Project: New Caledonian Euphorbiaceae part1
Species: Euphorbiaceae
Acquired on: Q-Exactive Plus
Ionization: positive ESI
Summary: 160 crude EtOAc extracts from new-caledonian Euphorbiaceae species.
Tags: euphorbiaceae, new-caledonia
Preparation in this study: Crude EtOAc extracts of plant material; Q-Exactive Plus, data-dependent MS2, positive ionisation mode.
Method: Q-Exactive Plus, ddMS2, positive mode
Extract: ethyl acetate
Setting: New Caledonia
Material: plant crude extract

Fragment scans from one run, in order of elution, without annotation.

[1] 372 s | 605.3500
|m/z|Abundance|
|:-:|:-:|
|107.086|4|
|119.086|5|
|257.151|12|
|259.168|6|
|275.162|9|
|353.174|6|
|355.186|9|
|367.154|5|
|369.167|100|
|370.169|13|
|371.183|28|
|372.188|3|
|385.162|76|
|386.165|10|
|387.179|12|
|561.358|16|
|605.345|80|

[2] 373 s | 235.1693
|m/z|Abundance|
|:-:|:-:|
|79.055|54|
|81.070|14|
|95.086|19|
|105.070|16|
|107.049|40|
|107.086|11|
|119.086|65|
|121.101|12|
|133.101|30|
|139.075|90|
|147.080|13|
|147.117|17|
|151.075|30|
|175.148|100|
|176.151|12|
|185.133|14|
|203.143|61|
|235.169|40|

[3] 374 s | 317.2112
|m/z|Abundance|
|:-:|:-:|
|69.070|17|
|79.055|38|
|81.070|62|
|83.050|30|
|93.070|38|
|95.086|51|
|97.065|39|
|105.070|20|
|107.086|26|
|109.101|18|
|119.086|15|
|121.101|27|
|125.060|100|
|133.101|15|
|137.060|13|
|145.101|15|
|151.075|13|
|161.096|14|

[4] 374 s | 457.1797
|m/z|Abundance|
|:-:|:-:|
|64.097|18|
|231.047|19|
|233.063|39|
|245.044|15|
|246.050|20|
|247.042|100|
|248.045|12|
|249.057|22|
|251.073|21|
|259.054|37|
|259.076|10|
|260.078|13|
|261.069|71|
|262.072|10|
|277.053|30|
|299.108|16|
|301.126|11|
|373.112|10|

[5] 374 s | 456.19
|m/z|Abundance|
|:-:|:-:|
|64.089|10|
|219.031|13|
|229.052|17|
|231.067|33|
|233.065|12|
|245.047|100|
|246.051|20|
|247.042|33|
|247.063|17|
|249.079|24|
|251.074|10|
|257.058|37|
|259.075|74|
|260.077|16|
|261.069|29|
|275.058|26|
|297.115|18|
|371.116|10|

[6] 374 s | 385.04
|m/z|Abundance|
|:-:|:-:|
|157.041|100|
|158.045|19|
|159.038|78|
|256.109|18|
|277.062|19|
|279.060|20|
|287.047|18|
|291.083|23|
|293.075|25|
|297.025|20|
|313.992|53|
|319.073|58|
|320.077|24|
|321.070|49|
|325.021|37|
|329.016|68|
|329.053|26|
|357.047|14|

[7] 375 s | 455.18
|m/z|Abundance|
|:-:|:-:|
|219.031|12|
|229.052|16|
|231.032|6|
|231.067|34|
|245.047|100|
|246.051|9|
|247.062|21|
|249.078|22|
|257.058|39|
|259.074|72|
|260.077|8|
|263.057|11|
|269.083|5|
|275.057|25|
|297.114|17|
|299.130|11|
|327.125|6|
|371.115|9|

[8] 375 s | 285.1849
|m/z|Abundance|
|:-:|:-:|
|81.070|17|
|93.070|19|
|95.049|15|
|95.086|23|
|97.065|51|
|105.070|100|
|107.086|17|
|119.086|25|
|121.065|21|
|131.085|16|
|133.101|16|
|135.080|18|
|145.101|19|
|163.112|17|
|183.117|15|
|239.179|16|
|267.174|30|
|285.185|65|

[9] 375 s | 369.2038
|m/z|Abundance|
|:-:|:-:|
|81.070|5|
|95.086|11|
|105.070|4|
|107.086|6|
|109.101|10|
|121.101|12|
|135.117|7|
|139.075|4|
|149.132|5|
|191.106|5|
|205.122|7|
|245.046|6|
|257.058|4|
|301.216|4|
|309.218|14|
|323.198|100|
|324.201|15|
|369.203|19|

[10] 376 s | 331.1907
|m/z|Abundance|
|:-:|:-:|
|79.055|25|
|81.034|24|
|81.070|48|
|93.070|54|
|95.050|34|
|95.086|63|
|105.070|100|
|107.086|94|
|109.101|39|
|119.086|53|
|121.101|56|
|133.101|40|
|135.080|33|
|145.101|40|
|147.117|43|
|159.117|23|
|267.174|30|
|285.185|33|

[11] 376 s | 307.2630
|m/z|Abundance|
|:-:|:-:|
|69.070|15|
|81.070|26|
|83.086|8|
|93.070|10|
|95.086|30|
|107.086|20|
|109.101|26|
|115.075|8|
|121.101|19|
|123.117|24|
|135.117|13|
|149.132|25|
|163.148|100|
|164.151|8|
|175.148|7|
|191.179|14|
|231.210|12|
|271.241|8|

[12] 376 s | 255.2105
|m/z|Abundance|
|:-:|:-:|
|81.070|24|
|93.070|21|
|95.086|29|
|105.070|35|
|107.086|16|
|119.086|21|
|131.085|17|
|145.101|23|
|147.117|16|
|157.101|17|
|159.117|24|
|161.132|18|
|171.117|14|
|173.132|20|
|175.148|52|
|185.132|22|
|199.148|41|
|255.210|100|

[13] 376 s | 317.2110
|m/z|Abundance|
|:-:|:-:|
|69.070|16|
|79.055|34|
|81.070|60|
|83.050|29|
|93.070|36|
|95.086|52|
|97.065|39|
|105.070|21|
|107.086|29|
|109.102|19|
|121.101|27|
|125.060|100|
|133.101|18|
|137.060|14|
|145.101|14|
|161.096|16|
|175.112|14|
|299.200|15|

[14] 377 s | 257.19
|m/z|Abundance|
|:-:|:-:|
|81.070|3|
|91.055|8|
|93.070|7|
|95.086|4|
|105.070|17|
|107.086|3|
|119.086|3|
|123.081|37|
|133.101|84|
|134.105|7|
|137.096|7|
|147.117|8|
|159.117|3|
|161.096|5|
|163.112|4|
|201.127|4|
|239.179|5|
|257.190|100|

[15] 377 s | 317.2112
|m/z|Abundance|
|:-:|:-:|
|69.070|16|
|79.055|42|
|81.034|17|
|81.070|64|
|83.050|35|
|93.070|37|
|95.086|51|
|97.065|44|
|105.070|20|
|107.086|29|
|109.101|21|
|119.086|17|
|121.101|32|
|125.060|100|
|133.101|15|
|139.112|15|
|145.101|15|
|161.096|16|

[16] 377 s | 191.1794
|m/z|Abundance|
|:-:|:-:|
|55.055|6|
|69.070|24|
|81.070|13|
|83.086|16|
|93.070|21|
|95.086|58|
|97.102|9|
|105.070|6|
|107.086|36|
|109.101|56|
|121.101|58|
|123.117|8|
|135.117|84|
|136.120|7|
|145.101|17|
|149.132|46|
|173.096|8|
|191.179|100|

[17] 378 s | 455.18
|m/z|Abundance|
|:-:|:-:|
|209.047|6|
|219.031|12|
|229.051|17|
|231.033|7|
|231.067|31|
|245.047|100|
|246.051|11|
|247.025|5|
|247.063|22|
|249.078|24|
|257.058|35|
|259.074|72|
|260.077|6|
|263.057|12|
|275.057|25|
|297.114|16|
|299.130|9|
|371.115|11|

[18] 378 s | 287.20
|m/z|Abundance|
|:-:|:-:|
|81.070|46|
|93.070|47|
|95.049|100|
|95.086|66|
|105.070|43|
|107.086|48|
|109.101|38|
|119.086|39|
|121.101|50|
|133.101|26|
|135.117|35|
|145.101|31|
|147.117|28|
|149.096|31|
|159.117|25|
|229.195|42|
|269.226|27|
|287.200|27|

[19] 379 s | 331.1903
|m/z|Abundance|
|:-:|:-:|
|81.070|25|
|93.070|24|
|95.049|76|
|95.086|29|
|105.070|39|
|107.086|37|
|109.065|37|
|119.086|25|
|121.065|21|
|121.101|19|
|133.101|25|
|145.101|20|
|147.117|39|
|173.132|21|
|267.174|32|
|285.185|100|
|286.188|36|
|331.190|31|

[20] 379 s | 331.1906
|m/z|Abundance|
|:-:|:-:|
|81.070|24|
|93.070|22|
|95.050|69|
|95.086|25|
|105.070|45|
|107.086|41|
|109.065|28|
|119.086|26|
|121.065|21|
|121.101|23|
|133.101|29|
|145.101|21|
|147.117|39|
|173.132|24|
|239.179|20|
|267.174|41|
|285.185|100|
|331.190|38|

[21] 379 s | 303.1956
|m/z|Abundance|
|:-:|:-:|
|81.070|94|
|93.070|73|
|95.086|91|
|105.070|100|
|107.086|89|
|109.101|73|
|119.086|95|
|121.101|98|
|131.086|40|
|133.101|68|
|135.117|38|
|145.101|60|
|147.117|45|
|149.133|42|
|157.101|35|
|159.117|43|
|173.133|38|
|189.164|72|

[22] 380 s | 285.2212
|m/z|Abundance|
|:-:|:-:|
|95.086|43|
|105.070|87|
|119.086|53|
|145.101|31|
|157.101|31|
|159.117|39|
|169.101|67|
|171.117|38|
|183.117|57|
|185.132|41|
|197.132|69|
|211.148|72|
|215.143|34|
|225.163|40|
|239.179|41|
|241.195|32|
|267.210|65|
|285.221|100|

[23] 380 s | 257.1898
|m/z|Abundance|
|:-:|:-:|
|81.070|4|
|91.055|9|
|93.070|7|
|95.086|6|
|105.070|19|
|119.086|4|
|123.080|36|
|133.101|84|
|134.104|5|
|137.096|5|
|145.101|5|
|147.117|8|
|159.117|4|
|161.096|5|
|163.111|4|
|201.127|5|
|239.180|7|
|257.190|100|

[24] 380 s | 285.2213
|m/z|Abundance|
|:-:|:-:|
|95.086|78|
|105.070|63|
|107.086|43|
|109.101|48|
|119.086|69|
|121.101|45|
|145.101|44|
|159.117|55|
|169.101|84|
|171.117|51|
|183.117|61|
|185.132|54|
|197.132|87|
|211.148|78|
|225.164|48|
|241.195|45|
|267.210|64|
|285.221|100|

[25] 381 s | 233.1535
|m/z|Abundance|
|:-:|:-:|
|71.050|51|
|81.070|16|
|95.086|14|
|107.086|35|
|119.086|30|
|121.065|100|
|121.101|19|
|135.044|18|
|135.080|24|
|145.101|20|
|147.080|93|
|159.080|40|
|159.117|34|
|161.096|18|
|173.096|38|
|187.112|19|
|215.143|80|
|233.153|20|

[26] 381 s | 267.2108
|m/z|Abundance|
|:-:|:-:|
|69.070|7|
|95.086|10|
|105.070|9|
|109.101|11|
|119.086|32|
|145.101|9|
|157.101|12|
|159.117|15|
|169.101|19|
|171.117|16|
|173.132|9|
|183.117|20|
|185.133|14|
|197.132|32|
|211.148|36|
|225.164|20|
|245.047|6|
|267.210|100|

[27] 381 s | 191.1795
|m/z|Abundance|
|:-:|:-:|
|55.055|6|
|69.070|25|
|79.055|5|
|81.070|13|
|83.086|16|
|93.070|22|
|95.086|65|
|97.102|9|
|107.086|41|
|109.101|58|
|121.101|60|
|123.117|7|
|133.101|5|
|135.117|89|
|136.120|7|
|145.101|9|
|149.132|44|
|191.179|100|

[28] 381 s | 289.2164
|m/z|Abundance|
|:-:|:-:|
|81.034|78|
|81.070|74|
|93.070|41|
|95.086|100|
|105.070|45|
|107.086|91|
|109.101|68|
|119.086|54|
|121.101|81|
|123.117|49|
|133.101|48|
|135.080|47|
|135.117|56|
|145.101|46|
|147.117|45|
|149.096|47|
|161.132|41|
|289.216|80|

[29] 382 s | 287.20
|m/z|Abundance|
|:-:|:-:|
|81.070|48|
|93.070|55|
|95.086|100|
|105.070|45|
|107.086|51|
|109.101|50|
|119.086|46|
|121.101|53|
|133.101|33|
|135.117|35|
|145.101|38|
|147.117|26|
|149.132|25|
|159.117|31|
|170.105|25|
|212.151|27|
|229.195|49|
|269.226|32|

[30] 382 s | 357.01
|m/z|Abundance|
|:-:|:-:|
|95.013|1|
|187.111|1|
|268.995|1|
|312.994|1|
|313.992|4|
|320.042|1|
|322.041|1|
|324.984|1|
|340.994|2|
|341.987|10|
|342.992|1|
|357.010|100|

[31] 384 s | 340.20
|m/z|Abundance|
|:-:|:-:|
|64.007|25|
|230.128|3|
|295.203|7|
|296.206|4|
|309.146|100|
|336.203|3|
|340.196|32|

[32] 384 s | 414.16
|m/z|Abundance|
|:-:|:-:|
|227.054|5|
|228.055|8|
|245.047|100|
|246.050|11|
|247.027|4|
|247.063|4|
|255.068|4|
|257.058|4|
|257.083|5|
|263.058|12|
|269.083|4|
|283.098|7|
|285.089|5|
|293.068|5|
|297.114|16|
|299.131|11|
|300.130|4|

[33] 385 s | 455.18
|m/z|Abundance|
|:-:|:-:|
|57.935|11|
|107.908|5|
|159.116|5|
|201.948|5|
|205.001|6|
|230.919|6|
|245.047|100|
|246.052|22|
|247.065|7|
|249.078|6|
|261.147|8|
|263.056|7|
|275.095|6|
|283.099|7|
|285.089|7|
|297.115|12|
|299.130|38|

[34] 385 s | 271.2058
|m/z|Abundance|
|:-:|:-:|
|81.034|44|
|81.070|40|
|95.050|100|
|95.086|69|
|105.070|26|
|107.086|28|
|109.101|30|
|121.101|30|
|145.101|25|
|147.117|26|
|149.132|34|
|161.096|27|
|177.164|31|
|189.127|98|
|197.132|33|
|211.148|24|
|253.195|44|
|271.206|70|

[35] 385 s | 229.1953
|m/z|Abundance|
|:-:|:-:|
|81.070|20|
|93.070|12|
|95.086|17|
|105.070|15|
|107.086|9|
|119.086|7|
|121.101|11|
|131.085|5|
|133.101|17|
|135.117|19|
|145.101|8|
|147.117|12|
|149.132|9|
|159.117|9|
|173.132|29|
|187.148|9|
|201.164|7|
|229.195|100|

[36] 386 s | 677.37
|m/z|Abundance|
|:-:|:-:|
|245.047|100|
|246.050|8|
|247.063|13|
|255.067|7|
|257.083|18|
|263.057|12|
|273.042|9|
|277.074|7|
|283.099|9|
|291.053|8|
|293.068|20|
|297.113|15|
|299.130|31|
|301.146|18|
|327.125|8|
|329.141|12|
|373.131|18|
|374.138|15|

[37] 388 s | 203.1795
|m/z|Abundance|
|:-:|:-:|
|69.070|11|
|81.070|28|
|91.055|6|
|93.070|15|
|95.086|49|
|105.070|36|
|107.086|31|
|109.101|41|
|119.086|33|
|121.101|30|
|123.117|11|
|133.101|44|
|135.117|7|
|147.117|80|
|148.120|6|
|161.132|24|
|175.148|12|
|203.179|100|

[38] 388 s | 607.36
|m/z|Abundance|
|:-:|:-:|
|259.166|13|
|327.192|25|
|355.188|4|
|369.167|16|
|370.170|4|
|371.183|100|
|372.186|12|
|387.178|9|
|563.374|4|
|607.360|15|

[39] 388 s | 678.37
|m/z|Abundance|
|:-:|:-:|
|245.047|100|
|246.050|17|
|247.042|22|
|247.063|9|
|255.067|7|
|257.083|15|
|263.056|14|
|273.042|8|
|283.098|10|
|293.069|19|
|297.112|16|
|299.131|29|
|300.132|10|
|301.145|13|
|327.126|9|
|329.143|8|
|373.130|12|
|374.136|15|

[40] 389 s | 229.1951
|m/z|Abundance|
|:-:|:-:|
|81.070|23|
|93.070|12|
|95.086|18|
|105.070|15|
|107.086|10|
|119.086|8|
|121.101|11|
|131.085|6|
|133.101|18|
|135.117|21|
|145.101|9|
|147.117|13|
|149.132|10|
|159.117|9|
|173.132|30|
|187.148|9|
|201.164|7|
|229.195|100|

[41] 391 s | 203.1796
|m/z|Abundance|
|:-:|:-:|
|67.055|7|
|69.070|10|
|81.070|29|
|91.055|7|
|93.070|11|
|95.086|48|
|105.070|38|
|107.086|27|
|109.101|39|
|119.086|33|
|121.101|23|
|123.117|10|
|133.101|40|
|147.117|85|
|148.120|7|
|161.132|26|
|175.148|12|
|203.179|100|

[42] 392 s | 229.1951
|m/z|Abundance|
|:-:|:-:|
|81.070|18|
|93.070|10|
|95.086|18|
|105.070|16|
|107.086|11|
|119.086|11|
|121.101|11|
|131.085|16|
|133.101|18|
|135.117|19|
|145.101|20|
|147.117|14|
|149.132|8|
|159.117|20|
|173.132|57|
|187.148|12|
|201.164|8|
|229.195|100|

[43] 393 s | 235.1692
|m/z|Abundance|
|:-:|:-:|
|79.055|60|
|81.070|24|
|93.070|20|
|95.086|25|
|105.070|24|
|107.049|41|
|107.086|23|
|119.086|53|
|133.101|40|
|139.075|100|
|147.117|29|
|151.075|38|
|159.117|19|
|161.132|20|
|175.148|58|
|189.164|25|
|203.143|72|
|235.169|52|

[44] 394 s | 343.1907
|m/z|Abundance|
|:-:|:-:|
|79.055|27|
|81.070|16|
|93.070|17|
|95.013|65|
|95.086|25|
|105.070|12|
|107.049|31|
|107.086|15|
|109.101|16|
|131.086|16|
|139.075|61|
|149.132|13|
|161.060|15|
|173.132|72|
|183.117|16|
|201.127|100|
|233.153|14|
|343.190|23|

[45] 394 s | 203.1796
|m/z|Abundance|
|:-:|:-:|
|67.055|6|
|69.070|13|
|81.070|31|
|91.055|7|
|93.070|13|
|95.086|51|
|105.070|42|
|107.086|26|
|109.101|45|
|119.086|36|
|121.101|26|
|123.117|12|
|133.101|40|
|147.117|86|
|148.120|7|
|161.132|26|
|175.148|12|
|203.179|100|

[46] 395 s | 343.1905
|m/z|Abundance|
|:-:|:-:|
|79.055|36|
|81.070|22|
|93.070|20|
|95.013|77|
|95.086|30|
|105.070|16|
|107.049|30|
|107.086|16|
|109.101|16|
|131.085|19|
|139.075|67|
|161.060|20|
|173.132|76|
|174.136|18|
|183.117|17|
|201.127|100|
|202.131|27|
|343.190|18|

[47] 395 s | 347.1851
|m/z|Abundance|
|:-:|:-:|
|79.055|7|
|81.070|6|
|93.070|9|
|95.086|10|
|105.070|10|
|107.086|10|
|111.044|6|
|119.086|9|
|121.065|100|
|121.101|7|
|122.068|6|
|135.080|7|
|139.075|9|
|145.101|7|
|173.132|7|
|193.122|7|
|283.169|7|
|301.179|6|

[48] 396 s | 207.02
|m/z|Abundance|
|:-:|:-:|
|81.070|3|
|93.070|4|
|95.086|4|
|107.086|4|
|108.089|4|
|109.101|4|
|110.105|3|
|115.964|100|
|121.101|4|
|122.105|5|
|123.117|3|
|124.120|5|
|133.975|28|
|135.117|3|
|136.120|5|
|149.132|5|
|150.136|12|
|184.001|4|

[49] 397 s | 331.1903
|m/z|Abundance|
|:-:|:-:|
|81.034|42|
|81.070|46|
|93.070|48|
|95.050|36|
|95.086|73|
|105.070|100|
|107.086|93|
|109.101|34|
|119.086|60|
|121.065|55|
|121.101|54|
|133.101|46|
|135.081|39|
|145.101|47|
|147.117|39|
|247.042|41|
|267.174|48|
|285.185|58|

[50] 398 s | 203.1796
|m/z|Abundance|
|:-:|:-:|
|67.055|6|
|69.070|14|
|81.070|33|
|91.054|7|
|93.070|10|
|95.086|51|
|105.070|43|
|107.086|25|
|109.101|44|
|119.086|38|
|121.101|24|
|123.117|10|
|133.101|45|
|147.117|92|
|148.120|9|
|161.132|28|
|175.148|9|
|203.179|100|

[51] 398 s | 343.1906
|m/z|Abundance|
|:-:|:-:|
|79.055|37|
|81.070|21|
|93.070|20|
|95.013|69|
|95.086|31|
|105.070|19|
|107.049|28|
|107.086|16|
|109.101|18|
|131.085|20|
|139.075|67|
|145.101|16|
|161.060|15|
|173.132|83|
|183.117|19|
|201.127|100|
|233.153|19|
|343.189|29|

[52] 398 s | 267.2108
|m/z|Abundance|
|:-:|:-:|
|81.070|17|
|93.070|17|
|95.086|18|
|105.070|38|
|107.086|17|
|119.086|21|
|131.086|17|
|145.101|18|
|149.132|23|
|157.101|19|
|159.117|19|
|171.117|15|
|183.117|15|
|185.132|13|
|187.148|13|
|197.132|19|
|211.148|25|
|267.210|100|

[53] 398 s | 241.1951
|m/z|Abundance|
|:-:|:-:|
|81.070|19|
|93.070|14|
|95.086|11|
|105.070|29|
|107.086|10|
|119.086|10|
|131.086|17|
|133.101|13|
|143.085|11|
|145.101|21|
|147.117|15|
|157.101|14|
|159.117|15|
|161.132|14|
|171.117|11|
|185.132|54|
|199.148|12|
|241.195|100|

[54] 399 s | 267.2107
|m/z|Abundance|
|:-:|:-:|
|81.070|27|
|93.070|27|
|95.086|27|
|105.070|58|
|107.086|25|
|109.101|19|
|119.086|32|
|131.085|23|
|145.101|26|
|149.132|29|
|157.101|29|
|159.117|28|
|171.117|20|
|183.117|20|
|185.132|18|
|197.132|22|
|211.148|32|
|267.210|100|

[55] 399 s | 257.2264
|m/z|Abundance|
|:-:|:-:|
|81.070|46|
|93.070|23|
|95.086|48|
|105.070|46|
|107.086|30|
|109.101|39|
|119.086|25|
|121.101|26|
|133.101|23|
|135.117|23|
|147.117|24|
|149.132|30|
|161.132|58|
|163.148|23|
|175.148|22|
|187.148|29|
|201.164|46|
|257.226|100|

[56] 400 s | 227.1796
|m/z|Abundance|
|:-:|:-:|
|81.070|14|
|93.070|9|
|95.086|11|
|105.070|18|
|107.086|7|
|109.101|11|
|119.085|9|
|129.070|6|
|131.085|23|
|133.101|13|
|143.085|15|
|145.101|20|
|147.117|12|
|157.101|20|
|171.117|48|
|185.132|26|
|199.148|17|
|227.179|100|

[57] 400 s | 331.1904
|m/z|Abundance|
|:-:|:-:|
|79.055|28|
|81.070|60|
|93.070|51|
|95.086|64|
|105.070|100|
|107.086|97|
|109.101|35|
|119.086|51|
|121.065|38|
|121.101|50|
|125.060|27|
|131.085|27|
|133.101|47|
|145.101|41|
|147.117|38|
|173.132|27|
|267.174|33|
|285.184|43|

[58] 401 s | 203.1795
|m/z|Abundance|
|:-:|:-:|
|67.055|5|
|69.071|13|
|81.070|38|
|91.055|6|
|93.070|13|
|95.086|51|
|105.070|41|
|107.086|22|
|109.101|39|
|119.086|37|
|121.101|22|
|123.117|11|
|133.101|45|
|147.117|92|
|148.120|7|
|161.132|26|
|175.148|11|
|203.179|100|

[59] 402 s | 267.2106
|m/z|Abundance|
|:-:|:-:|
|81.070|21|
|93.070|18|
|95.086|20|
|105.070|38|
|107.086|18|
|119.086|21|
|131.085|15|
|145.101|17|
|149.132|21|
|157.101|21|
|159.117|20|
|169.101|15|
|171.117|15|
|183.116|17|
|197.132|20|
|211.148|25|
|225.164|16|
|267.210|100|

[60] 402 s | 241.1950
|m/z|Abundance|
|:-:|:-:|
|81.070|21|
|93.070|12|
|95.086|13|
|105.070|25|
|107.086|11|
|119.086|11|
|131.085|19|
|133.101|14|
|143.085|15|
|145.101|23|
|147.117|14|
|157.101|18|
|159.117|16|
|161.132|15|
|171.117|17|
|185.132|52|
|199.148|14|
|241.195|100|

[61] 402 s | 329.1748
|m/z|Abundance|
|:-:|:-:|
|79.055|14|
|81.070|30|
|93.070|12|
|95.013|51|
|95.086|24|
|105.070|9|
|107.049|9|
|107.086|9|
|109.101|13|
|125.060|100|
|131.086|10|
|163.075|12|
|173.132|39|
|183.117|14|
|201.127|75|
|219.138|25|
|245.047|11|
|329.174|38|

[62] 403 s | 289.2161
|m/z|Abundance|
|:-:|:-:|
|67.055|19|
|69.070|25|
|81.070|88|
|93.070|23|
|95.086|100|
|105.070|18|
|107.086|33|
|109.101|84|
|119.086|23|
|121.101|29|
|123.117|70|
|133.101|23|
|135.117|21|
|145.101|18|
|161.132|18|
|230.198|19|
|233.153|19|
|289.215|18|

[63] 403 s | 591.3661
|m/z|Abundance|
|:-:|:-:|
|95.086|3|
|109.101|3|
|121.101|3|
|259.166|4|
|311.198|35|
|312.202|4|
|353.172|12|
|355.188|100|
|356.191|14|
|369.166|5|
|370.170|8|
|371.182|10|
|547.377|4|
|591.366|21|

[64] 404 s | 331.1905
|m/z|Abundance|
|:-:|:-:|
|81.034|48|
|81.070|42|
|93.070|50|
|95.049|71|
|95.086|65|
|105.070|93|
|107.086|89|
|119.086|51|
|121.065|100|
|121.101|49|
|133.101|43|
|145.101|42|
|147.117|40|
|241.159|47|
|267.174|47|
|285.185|64|
|287.164|72|
|331.189|39|

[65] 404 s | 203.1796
|m/z|Abundance|
|:-:|:-:|
|67.055|7|
|69.070|13|
|81.070|33|
|91.055|7|
|93.070|12|
|95.086|46|
|105.070|46|
|107.086|25|
|109.101|38|
|119.086|41|
|121.101|24|
|123.117|11|
|133.101|47|
|147.117|87|
|148.120|8|
|161.132|29|
|175.148|11|
|203.179|100|

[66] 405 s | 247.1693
|m/z|Abundance|
|:-:|:-:|
|69.070|5|
|81.070|5|
|95.086|7|
|105.070|5|
|107.086|6|
|109.101|4|
|119.086|6|
|121.101|3|
|131.086|6|
|133.101|17|
|145.101|12|
|159.117|8|
|161.132|5|
|173.132|4|
|201.164|100|
|202.167|13|
|219.174|5|
|247.169|9|

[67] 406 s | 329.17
|m/z|Abundance|
|:-:|:-:|
|79.055|11|
|81.070|31|
|93.070|11|
|95.013|53|
|95.086|25|
|105.070|11|
|107.086|9|
|109.101|15|
|125.060|100|
|131.085|12|
|163.075|11|
|173.132|41|
|183.116|15|
|201.127|77|
|219.137|32|
|245.046|12|
|311.163|9|
|329.174|45|

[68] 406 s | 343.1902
|m/z|Abundance|
|:-:|:-:|
|79.055|29|
|81.070|18|
|93.070|11|
|95.013|42|
|95.086|23|
|105.070|12|
|107.049|26|
|107.085|9|
|109.065|10|
|109.101|9|
|131.085|16|
|139.075|62|
|145.101|9|
|173.132|58|
|183.116|14|
|201.127|100|
|233.153|15|
|343.189|19|

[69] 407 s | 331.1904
|m/z|Abundance|
|:-:|:-:|
|81.034|33|
|81.070|43|
|93.070|49|
|95.049|40|
|95.086|65|
|105.070|100|
|107.086|88|
|109.101|37|
|119.086|47|
|121.065|45|
|121.101|49|
|131.085|28|
|133.101|44|
|135.080|35|
|145.101|49|
|147.117|39|
|267.174|34|
|285.184|49|

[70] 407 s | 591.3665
|m/z|Abundance|
|:-:|:-:|
|81.070|3|
|95.086|3|
|109.101|4|
|147.117|3|
|259.166|4|
|275.161|4|
|311.198|33|
|312.202|3|
|353.171|7|
|355.188|100|
|356.191|15|
|369.167|8|
|370.170|10|
|371.181|15|
|591.366|12|

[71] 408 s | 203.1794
|m/z|Abundance|
|:-:|:-:|
|67.055|7|
|69.070|11|
|81.070|30|
|91.055|6|
|93.070|11|
|95.086|50|
|105.070|37|
|107.086|26|
|109.101|38|
|119.086|32|
|121.101|22|
|123.117|11|
|133.101|39|
|147.117|82|
|148.120|8|
|161.132|24|
|175.148|10|
|203.179|100|

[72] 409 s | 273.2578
|m/z|Abundance|
|:-:|:-:|
|69.070|42|
|81.070|54|
|83.086|22|
|95.086|83|
|107.086|48|
|109.101|66|
|121.101|56|
|123.117|65|
|135.117|70|
|137.132|46|
|149.132|100|
|163.148|79|
|175.148|24|
|177.164|41|
|189.164|23|
|203.179|27|
|217.195|25|
|273.257|55|

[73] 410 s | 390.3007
|m/z|Abundance|
|:-:|:-:|
|81.070|7|
|86.060|22|
|95.086|14|
|98.060|100|
|107.086|9|
|109.101|14|
|121.101|13|
|135.117|11|
|147.117|8|
|149.023|29|
|149.132|8|
|159.117|8|
|163.148|15|
|168.102|14|
|180.102|8|
|191.179|28|
|217.195|8|
|269.226|25|

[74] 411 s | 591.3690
|m/z|Abundance|
|:-:|:-:|
|259.168|5|
|311.199|32|
|312.203|4|
|355.189|100|
|356.193|14|
|370.172|3|
|371.183|4|
|591.369|4|
